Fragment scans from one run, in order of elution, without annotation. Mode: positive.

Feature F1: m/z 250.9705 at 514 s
97.993: 106, 99.984: 208, 114.963: 116, 115.959: 1000, 117.070: 90, 132.969: 125, 133.970: 287, 134.971: 90, 151.973: 93, 152.944: 91, 157.994: 98, 158.924: 85, 158.975: 93, 166.098: 101, 168.923: 93, 172.928: 93, 177.911: 95, 179.085: 86, 185.927: 131, 186.941: 108, 191.943: 96, 195.921: 83, 198.876: 108, 203.935: 130, 208.940: 83, 214.913: 83, 220.131: 101, 235.142: 105.

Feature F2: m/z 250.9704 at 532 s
98.911: 72, 113.963: 136, 113.985: 68, 114.961: 123, 115.959: 1000, 117.993: 84, 123.077: 98, 131.972: 67, 133.969: 297, 151.981: 71, 152.948: 71, 163.892: 87, 166.919: 80, 166.978: 71, 169.932: 75, 170.056: 72, 175.043: 84, 176.052: 71, 177.924: 75, 178.137: 72, 178.931: 108, 183.937: 79, 193.901: 71, 199.931: 72, 216.171: 76, 216.908: 83, 221.892: 80, 245.857: 72.

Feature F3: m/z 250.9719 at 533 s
90.909: 91, 113.962: 191, 115.959: 1000, 117.963: 79, 123.084: 80, 124.083: 72, 131.979: 95, 132.905: 77, 133.970: 275, 143.989: 69, 158.907: 73, 159.946: 72, 160.910: 79, 168.924: 101, 169.924: 84, 175.915: 68, 177.911: 76, 190.840: 76, 190.889: 87, 190.931: 83, 194.987: 89, 197.868: 83, 203.931: 131, 205.923: 69, 206.828: 75, 208.963: 71, 226.963: 80, 232.113: 81.

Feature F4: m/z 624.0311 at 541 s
393.969: 33, 455.986: 21, 475.992: 28, 477.987: 47, 540.004: 109, 558.013: 42, 622.028: 1000, 624.032: 22.

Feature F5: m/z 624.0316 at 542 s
393.969: 34, 413.974: 23, 455.985: 25, 475.991: 31, 477.987: 48, 540.005: 114, 558.014: 41, 622.029: 1000, 624.031: 20.

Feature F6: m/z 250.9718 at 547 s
97.992: 99, 98.972: 93, 99.987: 94, 100.961: 123, 101.987: 123, 113.964: 248, 114.963: 128, 115.959: 1000, 117.957: 99, 133.971: 230, 134.968: 104, 145.873: 106, 150.100: 107, 159.931: 112, 165.970: 94, 173.866: 109, 175.941: 101, 181.913: 128, 185.924: 159, 186.060: 101, 187.919: 93, 198.923: 93, 199.022: 109, 200.975: 96, 217.863: 97, 220.111: 107, 223.827: 102, 248.840: 96.

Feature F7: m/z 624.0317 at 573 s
393.969: 27, 415.970: 21, 455.985: 30, 475.991: 30, 477.988: 44, 540.005: 113, 558.015: 40, 622.029: 1000.

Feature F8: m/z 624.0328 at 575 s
393.969: 35, 413.974: 23, 415.972: 25, 455.985: 32, 475.992: 35, 477.987: 53, 540.005: 119, 558.015: 42, 622.028: 1000, 624.030: 23.

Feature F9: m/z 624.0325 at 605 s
393.970: 38, 455.986: 24, 475.991: 30, 477.988: 52, 540.005: 120, 558.014: 45, 622.029: 1000, 624.032: 24.

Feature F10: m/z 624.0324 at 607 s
393.969: 34, 413.975: 25, 455.985: 24, 475.992: 32, 477.988: 63, 540.005: 124, 558.014: 47, 622.029: 1000, 624.030: 22.

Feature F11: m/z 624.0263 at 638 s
393.965: 42, 413.969: 22, 415.967: 21, 455.981: 24, 475.985: 43, 477.982: 73, 539.998: 125, 558.008: 51, 622.022: 1000, 624.024: 21.

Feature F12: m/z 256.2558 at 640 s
73.069: 187, 97.098: 273, 100.967: 147, 115.960: 702, 120.078: 427, 126.964: 147, 135.113: 145, 135.961: 219, 140.985: 170, 150.976: 242, 153.062: 147, 158.150: 158, 161.007: 166, 165.063: 156, 167.069: 233, 170.990: 196, 174.866: 154, 176.981: 147, 179.965: 156, 182.048: 151, 185.018: 158, 187.025: 151, 189.868: 149, 203.875: 231, 215.880: 208, 222.880: 147, 235.887: 198, 256.254: 1000.

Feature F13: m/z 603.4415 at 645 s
103.076: 73, 151.081: 54, 169.068: 56, 173.101: 56, 177.110: 60, 179.120: 56, 186.867: 51, 194.995: 59, 199.126: 52, 220.796: 51, 227.132: 59, 231.137: 60, 233.096: 52, 239.150: 51, 244.237: 52, 255.205: 66, 279.119: 52, 362.257: 63, 397.202: 63, 408.352: 52, 459.280: 55, 500.450: 54, 503.273: 52, 506.145: 56, 533.355: 57, 600.900: 59, 601.475: 69, 603.441: 1000.

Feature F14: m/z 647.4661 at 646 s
102.069: 148, 117.092: 268, 132.981: 171, 133.083: 366, 147.100: 163, 151.012: 146, 155.099: 156, 168.112: 300, 175.132: 141, 178.998: 152, 190.076: 148, 194.117: 146, 211.084: 148, 245.213: 148, 251.195: 169, 272.195: 139, 287.709: 152, 310.159: 206, 329.180: 216, 330.240: 178, 352.189: 143, 385.196: 156, 389.215: 225, 419.180: 139, 497.408: 139, 521.822: 139, 604.424: 150, 647.460: 1000.

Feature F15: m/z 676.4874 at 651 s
124.082: 109, 133.088: 158, 141.167: 131, 144.074: 112, 149.088: 111, 177.113: 128, 188.013: 135, 227.124: 108, 229.133: 109, 239.152: 114, 254.157: 133, 257.251: 195, 272.203: 109, 286.209: 149, 297.723: 114, 360.012: 117, 363.252: 117, 403.240: 112, 520.448: 115, 566.898: 122, 661.446: 166, 673.460: 240, 673.909: 111, 674.207: 112, 674.447: 356, 674.548: 149, 674.779: 416, 676.485: 1000.

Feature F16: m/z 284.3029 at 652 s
115.966: 386, 118.971: 185, 126.974: 167, 134.100: 403, 146.077: 151, 150.149: 201, 158.064: 157, 192.877: 771, 193.877: 336, 198.129: 148, 202.873: 190, 203.887: 171, 204.870: 157, 205.896: 146, 210.892: 190, 211.885: 199, 215.894: 551, 228.156: 148, 228.900: 146, 231.181: 162, 232.879: 151, 233.907: 194, 234.911: 224, 235.902: 273, 238.883: 176, 261.906: 151, 282.227: 447, 284.302: 1000.

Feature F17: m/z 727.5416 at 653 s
117.095: 155, 133.095: 182, 141.171: 140, 143.077: 127, 158.104: 111, 160.059: 189, 161.057: 165, 161.124: 124, 175.140: 168, 177.121: 245, 191.134: 141, 211.105: 127, 233.190: 134, 257.258: 117, 284.833: 132, 317.210: 171, 345.227: 132, 349.196: 128, 371.250: 118, 431.275: 113, 432.287: 142, 614.427: 127, 648.188: 118, 659.104: 118, 683.511: 144, 685.463: 343, 686.463: 214, 727.540: 1000.

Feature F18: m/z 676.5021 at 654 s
117.096: 108, 141.169: 82, 147.105: 96, 164.111: 98, 171.181: 136, 175.139: 184, 177.122: 98, 184.026: 76, 227.130: 101, 243.186: 89, 267.846: 89, 301.226: 121, 323.246: 83, 359.272: 85, 438.301: 90, 447.340: 81, 471.263: 79, 520.598: 84, 533.363: 94, 577.727: 94, 612.456: 82, 673.167: 87, 673.484: 85, 673.840: 114, 674.139: 123, 674.466: 113, 674.800: 143, 676.500: 1000.

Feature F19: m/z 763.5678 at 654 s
124.087: 98, 133.093: 227, 155.119: 136, 165.096: 109, 175.140: 115, 177.121: 182, 195.113: 117, 199.104: 111, 201.814: 120, 213.175: 108, 221.190: 102, 243.190: 98, 308.244: 105, 316.236: 195, 343.223: 105, 359.215: 108, 370.002: 127, 387.256: 146, 511.503: 101, 609.382: 109, 650.792: 102, 691.350: 101, 716.995: 104, 717.544: 112, 760.211: 105, 760.549: 124, 761.219: 138, 763.569: 1000.

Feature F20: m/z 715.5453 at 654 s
93.089: 495, 117.097: 1000, 124.080: 379, 133.095: 816, 166.095: 658, 188.111: 379, 191.146: 400, 199.105: 426, 213.117: 663, 257.258: 474, 272.214: 537, 301.232: 389, 351.274: 405, 433.263: 395, 457.334: 421, 606.417: 400, 668.173: 405, 671.487: 442, 675.495: 505, 711.829: 595, 712.536: 679, 712.841: 521, 713.035: 958, 713.164: 653, 713.455: 648, 713.531: 668, 713.596: 500, 714.041: 453.

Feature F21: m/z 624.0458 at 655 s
331.960: 25, 351.967: 21, 393.979: 45, 413.986: 37, 415.980: 25, 455.996: 33, 476.004: 36, 477.998: 69, 540.016: 165, 541.019: 30, 558.029: 60, 622.042: 1000, 624.047: 22.

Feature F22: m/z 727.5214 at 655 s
111.123: 81, 162.043: 75, 177.114: 73, 205.076: 72, 213.109: 71, 243.181: 86, 244.245: 70, 279.211: 75, 281.174: 70, 288.082: 80, 301.853: 82, 331.217: 99, 337.249: 80, 357.235: 79, 414.291: 71, 420.236: 82, 431.274: 138, 434.478: 83, 541.320: 70, 570.934: 71, 621.716: 71, 676.471: 70, 685.445: 194, 686.450: 71, 724.520: 89, 725.515: 95, 725.845: 118, 727.519: 1000.

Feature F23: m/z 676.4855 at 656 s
94.071: 115, 133.087: 245, 135.092: 106, 166.094: 106, 173.102: 116, 175.136: 131, 209.135: 108, 213.147: 115, 216.904: 112, 221.173: 113, 228.174: 102, 228.902: 109, 243.247: 110, 249.078: 108, 250.184: 105, 259.234: 115, 287.205: 102, 319.260: 110, 369.168: 104, 373.246: 104, 431.297: 166, 467.329: 119, 511.347: 105, 521.293: 105, 641.947: 108, 673.142: 159, 674.115: 153, 676.485: 1000.

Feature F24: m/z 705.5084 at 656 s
117.097: 96, 120.080: 96, 133.091: 168, 153.109: 117, 177.119: 110, 221.173: 96, 228.181: 112, 247.046: 109, 257.252: 106, 272.200: 126, 331.223: 120, 401.252: 91, 403.283: 143, 455.340: 119, 457.940: 108, 473.315: 115, 495.279: 135, 551.340: 101, 571.371: 109, 607.404: 129, 664.117: 122, 701.826: 94, 702.172: 112, 702.493: 205, 702.818: 161, 703.486: 152, 703.552: 134, 705.509: 1000.

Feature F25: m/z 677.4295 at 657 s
133.080: 111, 139.072: 68, 141.156: 81, 144.072: 83, 147.093: 68, 161.035: 72, 166.087: 73, 177.107: 129, 206.145: 123, 215.192: 73, 218.100: 78, 233.163: 82, 238.129: 80, 257.179: 70, 259.209: 93, 261.147: 77, 262.823: 78, 298.228: 79, 331.194: 81, 439.314: 110, 479.328: 70, 567.852: 111, 568.339: 83, 607.360: 112, 611.399: 71, 673.748: 107, 675.456: 193, 677.432: 1000.

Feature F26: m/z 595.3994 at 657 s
133.078: 160, 153.091: 108, 157.094: 123, 162.038: 112, 168.041: 108, 171.173: 115, 210.105: 113, 210.982: 105, 228.155: 113, 256.236: 105, 284.805: 113, 287.682: 118, 308.207: 115, 347.203: 115, 355.268: 170, 393.079: 107, 397.311: 112, 441.296: 104, 449.290: 117, 490.300: 125, 547.312: 134, 554.839: 113, 588.011: 104, 593.474: 193, 595.400: 1000.

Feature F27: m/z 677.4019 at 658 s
117.085: 104, 133.072: 169, 146.083: 154, 151.072: 116, 177.096: 113, 179.099: 111, 188.088: 115, 190.893: 112, 199.131: 99, 199.189: 133, 205.123: 139, 241.119: 151, 241.792: 102, 250.162: 186, 264.178: 134, 272.178: 112, 300.206: 120, 330.717: 104, 388.715: 102, 453.311: 111, 503.264: 123, 629.727: 108, 635.151: 115, 641.851: 109, 673.396: 106, 675.122: 104, 675.428: 234, 677.401: 1000.

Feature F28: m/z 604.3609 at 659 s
133.073: 207, 141.153: 112, 151.070: 111, 155.085: 117, 159.119: 104, 166.080: 109, 176.053: 118, 188.773: 106, 194.978: 158, 196.993: 381, 204.072: 115, 210.972: 153, 212.993: 229, 215.116: 123, 228.988: 180, 285.210: 111, 287.184: 104, 317.067: 128, 331.144: 160, 337.705: 111, 380.715: 133, 410.210: 112, 473.295: 147, 600.660: 224, 601.411: 259, 602.421: 150, 602.792: 142, 604.363: 1000.

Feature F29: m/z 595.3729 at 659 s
117.088: 143, 133.072: 223, 144.062: 151, 173.067: 143, 177.094: 179, 182.053: 166, 211.068: 143, 217.117: 200, 227.098: 143, 232.111: 164, 247.022: 168, 272.170: 149, 296.310: 168, 309.157: 164, 372.208: 151, 416.035: 140, 420.218: 145, 489.267: 177, 506.300: 164, 512.266: 192, 577.305: 170, 593.435: 147, 595.374: 1000.

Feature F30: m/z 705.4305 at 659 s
103.067: 89, 133.072: 143, 141.149: 201, 145.105: 114, 175.121: 92, 177.095: 167, 249.800: 112, 257.224: 140, 263.149: 91, 301.245: 89, 317.160: 87, 338.160: 117, 357.193: 99, 375.274: 118, 389.222: 124, 495.224: 93, 503.295: 87, 551.276: 116, 568.892: 87, 607.338: 111, 663.388: 98, 702.087: 86, 702.401: 90, 702.743: 112, 703.069: 238, 703.469: 765, 703.574: 106, 705.434: 1000.

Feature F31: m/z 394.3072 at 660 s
47.978: 24, 116.973: 22, 121.891: 22, 134.082: 156, 135.086: 29, 148.977: 23, 151.061: 29, 158.994: 26, 167.013: 22, 171.965: 22, 176.996: 32, 184.973: 22, 186.989: 30, 188.070: 30, 188.984: 24, 189.014: 27, 195.046: 38, 202.260: 22, 209.058: 26, 218.820: 24, 269.084: 27, 281.103: 22, 283.093: 33, 322.224: 37, 323.232: 82, 325.024: 22, 333.144: 30, 394.306: 1000.

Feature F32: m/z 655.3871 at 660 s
101.049: 152, 131.077: 108, 133.074: 156, 151.069: 120, 153.029: 104, 158.076: 102, 172.086: 126, 199.183: 158, 206.997: 170, 228.144: 117, 307.071: 143, 392.211: 108, 414.233: 128, 415.229: 107, 424.732: 113, 480.761: 108, 481.175: 147, 495.782: 111, 533.275: 120, 576.330: 110, 632.372: 113, 652.712: 199, 652.844: 119, 653.321: 132, 653.402: 687, 653.466: 137, 653.700: 120, 655.385: 1000.

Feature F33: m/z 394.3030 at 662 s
115.973: 18, 116.969: 18, 130.986: 28, 134.081: 181, 153.116: 23, 164.063: 21, 170.974: 46, 172.991: 24, 175.973: 38, 188.983: 34, 199.975: 34, 200.998: 23, 204.009: 20, 204.998: 22, 219.251: 21, 223.076: 18, 288.808: 23, 290.107: 18, 293.815: 19, 308.764: 21, 313.145: 19, 315.799: 20, 322.219: 80, 323.228: 47, 337.202: 25, 349.149: 30, 350.217: 18, 394.304: 1000.

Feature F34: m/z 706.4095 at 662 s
109.089: 58, 125.044: 56, 133.071: 131, 134.077: 58, 143.077: 65, 146.076: 58, 147.085: 70, 210.084: 62, 216.189: 58, 221.142: 72, 243.143: 91, 251.171: 58, 257.224: 63, 282.887: 57, 444.313: 60, 467.677: 56, 491.159: 62, 495.204: 66, 547.287: 57, 551.267: 69, 605.328: 62, 607.326: 92, 649.351: 89, 683.405: 58, 703.387: 72, 703.455: 58, 704.455: 129, 706.410: 1000.

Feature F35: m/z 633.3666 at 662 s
102.057: 65, 130.876: 63, 133.070: 135, 141.146: 92, 144.058: 61, 146.078: 62, 151.074: 61, 155.080: 64, 158.076: 69, 158.142: 64, 184.867: 62, 195.086: 61, 205.122: 66, 213.087: 93, 243.149: 76, 252.849: 73, 286.687: 63, 429.856: 74, 465.161: 65, 537.617: 62, 610.026: 68, 614.023: 98, 615.018: 69, 630.008: 75, 630.323: 72, 631.418: 68, 631.767: 61, 633.369: 1000.

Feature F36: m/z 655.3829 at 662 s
102.056: 103, 124.068: 214, 129.056: 111, 137.090: 106, 144.029: 132, 158.075: 107, 160.042: 122, 172.097: 106, 214.125: 117, 257.219: 114, 277.146: 103, 287.122: 123, 309.082: 107, 331.189: 101, 346.759: 107, 373.033: 113, 395.280: 117, 400.096: 106, 403.195: 106, 535.271: 108, 572.296: 147, 599.677: 101, 647.394: 106, 653.398: 286, 653.477: 108, 653.619: 122, 653.705: 128, 655.380: 1000.

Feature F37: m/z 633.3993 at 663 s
141.150: 75, 159.128: 64, 160.045: 64, 177.103: 89, 183.089: 91, 184.876: 75, 190.893: 71, 216.120: 69, 220.992: 68, 235.164: 72, 291.110: 74, 403.209: 78, 481.294: 72, 517.947: 71, 555.509: 65, 555.744: 70, 563.339: 90, 584.023: 72, 591.589: 65, 597.332: 76, 610.044: 76, 617.317: 67, 627.916: 71, 629.720: 76, 630.085: 65, 630.369: 123, 631.113: 166, 633.398: 1000.

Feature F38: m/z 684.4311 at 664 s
117.083: 65, 133.078: 45, 133.109: 51, 159.121: 43, 213.063: 45, 213.098: 48, 228.159: 48, 235.172: 48, 249.183: 49, 272.172: 48, 273.147: 44, 287.133: 78, 287.180: 53, 295.857: 42, 350.200: 47, 453.319: 63, 465.196: 45, 472.280: 43, 561.315: 52, 655.050: 43, 670.324: 45, 678.728: 44, 682.084: 80, 682.331: 47, 682.433: 226, 682.750: 88, 684.433: 1000.

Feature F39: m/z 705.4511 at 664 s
124.078: 102, 141.158: 136, 164.092: 105, 166.080: 141, 177.101: 91, 199.081: 97, 199.193: 102, 201.093: 90, 210.004: 91, 242.173: 96, 285.148: 109, 332.809: 107, 345.174: 125, 350.189: 101, 417.221: 146, 495.242: 170, 509.338: 99, 551.282: 120, 606.681: 104, 607.349: 127, 702.290: 102, 702.746: 232, 703.087: 287, 703.416: 261, 703.490: 216, 703.763: 120, 703.950: 92, 705.450: 1000.

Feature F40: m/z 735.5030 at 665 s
146.098: 62, 147.099: 101, 177.105: 65, 227.086: 63, 228.172: 133, 241.142: 63, 259.227: 94, 266.855: 82, 297.102: 67, 304.677: 67, 313.705: 66, 416.699: 66, 445.274: 80, 447.272: 67, 489.427: 66, 504.949: 64, 539.288: 66, 571.408: 93, 667.477: 63, 713.132: 72, 717.880: 65, 731.832: 85, 732.145: 84, 732.480: 237, 732.811: 131, 733.446: 63, 733.533: 72, 735.506: 1000.

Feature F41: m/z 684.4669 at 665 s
103.079: 82, 117.090: 114, 133.087: 93, 141.162: 160, 176.060: 65, 177.110: 81, 190.064: 61, 199.093: 65, 221.138: 63, 233.174: 67, 234.874: 77, 243.227: 85, 262.830: 67, 445.264: 95, 476.319: 61, 503.314: 73, 628.399: 68, 634.408: 70, 639.435: 110, 648.930: 61, 653.165: 60, 663.782: 75, 674.762: 63, 681.546: 64, 682.130: 97, 682.469: 279, 684.467: 1000.

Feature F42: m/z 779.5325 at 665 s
130.967: 106, 133.085: 275, 141.161: 152, 144.073: 103, 157.165: 132, 163.976: 109, 177.111: 174, 191.127: 150, 199.211: 106, 221.161: 112, 247.049: 106, 250.126: 130, 257.186: 180, 294.210: 107, 308.230: 132, 309.718: 125, 315.235: 113, 324.729: 107, 403.292: 104, 448.542: 115, 482.766: 109, 678.145: 107, 680.487: 109, 721.475: 119, 736.815: 156, 737.503: 119, 777.553: 238, 779.533: 1000.

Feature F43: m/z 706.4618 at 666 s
117.089: 113, 141.158: 71, 153.098: 77, 157.118: 73, 191.017: 94, 205.134: 119, 229.207: 134, 243.232: 91, 315.166: 102, 317.190: 116, 447.270: 87, 488.314: 74, 495.243: 94, 525.352: 73, 551.309: 126, 551.349: 93, 607.371: 163, 654.082: 105, 663.425: 113, 687.412: 77, 703.111: 259, 703.437: 245, 703.509: 233, 703.781: 75, 704.139: 102, 704.485: 152, 704.789: 116, 706.460: 1000.

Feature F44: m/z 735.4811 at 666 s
107.962: 54, 124.081: 53, 133.080: 104, 141.159: 73, 144.073: 56, 171.165: 68, 177.107: 66, 188.093: 52, 221.131: 72, 233.168: 58, 265.135: 52, 294.198: 55, 313.191: 72, 329.302: 56, 330.227: 56, 407.158: 58, 431.252: 53, 439.299: 53, 445.255: 53, 498.776: 53, 550.812: 53, 573.385: 60, 619.370: 70, 692.445: 53, 707.422: 58, 732.453: 237, 733.135: 78, 735.481: 1000.

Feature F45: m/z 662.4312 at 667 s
102.058: 55, 133.082: 67, 141.160: 82, 149.079: 58, 155.064: 59, 166.085: 81, 175.126: 77, 177.110: 54, 179.113: 60, 188.098: 63, 199.084: 87, 228.159: 53, 231.800: 51, 243.229: 55, 284.800: 51, 333.177: 52, 385.210: 62, 453.333: 56, 539.982: 67, 575.481: 57, 620.073: 60, 629.423: 67, 639.723: 82, 651.406: 58, 655.974: 56, 659.108: 68, 660.487: 63, 662.434: 1000.

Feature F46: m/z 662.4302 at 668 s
102.068: 84, 117.087: 64, 123.077: 65, 141.152: 64, 157.097: 69, 165.092: 65, 199.086: 110, 223.159: 66, 237.030: 70, 245.138: 85, 249.031: 93, 291.194: 73, 315.718: 65, 380.238: 66, 455.940: 74, 468.681: 72, 504.328: 74, 505.284: 79, 525.828: 68, 609.377: 66, 621.391: 75, 622.009: 77, 639.401: 71, 659.071: 111, 659.406: 122, 659.487: 99, 660.491: 92, 662.429: 1000.

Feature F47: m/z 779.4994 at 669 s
117.086: 122, 129.086: 109, 133.079: 149, 141.154: 198, 158.956: 104, 175.127: 134, 177.102: 115, 199.088: 198, 199.195: 145, 212.143: 102, 267.827: 97, 294.197: 99, 301.700: 87, 315.203: 91, 343.187: 131, 348.858: 95, 358.736: 105, 431.246: 137, 475.301: 102, 654.423: 101, 713.468: 157, 713.957: 125, 714.467: 92, 746.968: 109, 749.997: 87, 755.811: 89, 777.526: 193, 779.502: 1000.

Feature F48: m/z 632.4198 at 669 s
149.029: 131, 157.117: 173, 172.109: 147, 174.068: 110, 175.126: 115, 177.104: 107, 183.047: 107, 185.178: 162, 214.145: 118, 226.085: 139, 235.140: 107, 287.138: 117, 287.244: 108, 302.160: 108, 331.194: 162, 373.331: 110, 375.202: 115, 398.788: 121, 399.118: 110, 415.890: 123, 511.325: 117, 537.036: 110, 563.351: 162, 574.410: 157, 585.015: 138, 585.054: 120, 610.722: 121, 632.419: 1000.

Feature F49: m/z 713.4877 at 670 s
117.090: 124, 141.162: 111, 143.086: 86, 158.965: 147, 199.091: 76, 215.784: 80, 221.164: 81, 233.172: 107, 236.173: 91, 257.192: 126, 260.164: 106, 264.202: 80, 289.103: 86, 308.216: 88, 317.193: 116, 415.260: 89, 433.133: 78, 554.367: 115, 588.449: 90, 614.997: 83, 668.098: 115, 688.479: 88, 692.460: 80, 710.825: 83, 711.127: 181, 711.164: 123, 711.499: 156, 713.488: 1000.

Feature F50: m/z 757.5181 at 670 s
103.075: 231, 113.129: 91, 133.083: 99, 136.077: 95, 141.162: 163, 144.077: 91, 187.115: 108, 199.205: 101, 221.164: 181, 241.139: 130, 257.189: 94, 316.719: 99, 329.203: 108, 361.294: 96, 373.210: 184, 378.756: 91, 383.771: 92, 395.305: 91, 445.275: 107, 624.012: 107, 658.443: 96, 688.120: 96, 694.978: 94, 755.137: 94, 755.490: 157, 755.537: 108, 755.831: 192, 757.518: 1000.

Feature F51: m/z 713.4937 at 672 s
158.097: 65, 162.053: 67, 177.119: 193, 191.128: 86, 193.113: 63, 208.017: 67, 228.880: 63, 235.175: 59, 244.047: 61, 250.189: 68, 263.815: 78, 279.703: 60, 289.251: 64, 292.119: 66, 331.206: 88, 357.235: 96, 460.279: 60, 467.508: 64, 503.324: 60, 530.870: 71, 545.037: 60, 652.741: 60, 668.110: 60, 692.461: 74, 695.957: 89, 711.446: 117, 711.503: 96, 713.493: 1000.

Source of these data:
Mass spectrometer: maXis
Method: aqueous extract, maXis
Run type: blank
Project: Human dataset
